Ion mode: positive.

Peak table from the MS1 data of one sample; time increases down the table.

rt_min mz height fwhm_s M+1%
2.99 100.511 1.0e1 4 -
3.03 128.956 4.5e1 31 -
3.05 186.965 2.5e1 6 -
3.06 102.017 1.2e1 13 -
3.07 130.012 1.1e1 22 -
3.08 206.050 1.5e1 3 -
3.08 112.961 1.1e1 7 -
3.09 231.174 4.4e1 3 -
3.11 229.163 3.7e1 4 -
3.11 757.191 2.4e1 2 -
3.13 115.970 1.1e1 17 -
3.15 700.173 3.0e1 3 -
3.15 117.939 9.1e0 6 -
3.20 186.965 2.7e1 4 -
3.21 128.956 4.7e1 11 -
3.22 307.173 4.5e1 4 -
3.22 111.023 3.0e1 6 -
3.22 207.071 2.2e1 2 -
3.23 267.139 1.9e1 3 -
3.23 112.019 1.0e1 6 -
3.27 186.961 3.1e1 20 -
3.27 145.933 1.4e1 3 -
3.27 115.974 1.1e1 7 -
3.30 139.029 9.1e0 6 -
3.32 130.970 4.5e1 20 -
3.32 111.021 2.3e1 7 -
3.33 117.939 1.2e1 5 -
3.35 128.954 4.2e1 7 -
3.35 265.164 1.4e1 3 -
3.36 232.173 1.9e1 3 -
3.36 112.961 1.3e1 5 -
3.36 139.025 1.0e1 7 -
3.37 111.990 1.3e1 6 -
3.38 141.966 3.8e1 8 -
3.38 599.164 2.5e1 5 -
3.39 159.970 1.2e1 8 -
3.41 111.024 2.9e1 9 -
3.42 552.274 1.7e1 4 -
3.42 143.968 1.1e1 5 -
3.42 130.972 4.6e1 5 -
3.42 147.044 1.6e1 5 -
3.45 112.021 1.2e1 18 -
3.47 787.244 2.0e1 3 -
3.49 110.022 1.3e1 18 -
3.51 611.170 4.3e1 2 -
3.53 128.956 4.5e1 13 -
3.53 158.007 2.9e1 26 -
3.54 117.939 1.1e1 4 -
3.55 457.118 2.4e1 3 -
3.55 594.811 2.0e1 2 -
3.55 130.012 1.8e1 6 -
3.56 112.017 1.5e1 7 -
3.57 279.139 3.1e1 4 -
3.57 114.979 1.0e1 8 -
3.58 436.188 2.0e1 7 -
3.58 115.970 1.4e1 16 -
3.59 327.206 1.0e1 3 -
3.60 564.147 2.5e1 2 -
3.60 608.611 2.3e1 3 -
3.60 615.145 1.1e1 4 -
3.61 128.955 4.4e1 17 -
3.61 436.181 3.0e1 11 -
3.64 159.972 1.0e1 5 -
3.64 186.966 4.1e1 7 -
3.64 130.164 1.3e1 3 -
3.67 449.115 4.9e1 4 -
3.67 467.132 3.6e1 5 -
3.67 444.217 1.3e1 3 -
3.69 111.983 1.9e1 4 -
3.70 263.147 1.2e1 4 -
3.70 147.047 2.2e1 3 -
3.72 743.217 3.5e1 3 -
3.72 186.964 3.0e1 12 -
3.72 102.017 1.6e1 3 -
3.72 145.939 1.1e1 4 -
3.73 112.962 1.5e1 4 -
3.74 158.008 2.6e1 22 -
3.74 143.962 9.7e0 4 -
3.75 115.970 1.5e1 7 -
3.76 130.971 5.2e1 22 -
3.76 112.022 1.3e1 7 -
3.77 111.989 1.1e1 6 -
3.78 743.227 1.3e1 4 -
3.78 154.999 1.3e1 6 -
3.78 620.117 1.0e1 4 -
3.79 1163.327 4.1e1 3 -
3.79 634.561 2.0e1 6 -
3.79 1183.274 1.6e1 7 -
3.79 358.564 1.3e1 4 -
3.80 318.041 2.9e1 2 -
3.80 587.118 1.6e1 2 -
3.80 651.135 1.3e1 2 -
3.80 547.592 1.2e1 5 -
3.80 1797.387 1.2e1 3 -
3.80 1186.307 1.1e1 3 -
3.81 406.173 5.0e1 6 -
3.81 681.081 4.6e1 5 -
3.81 608.618 3.9e1 4 -
3.81 338.552 2.4e1 6 67
3.81 1213.211 1.2e1 4 -
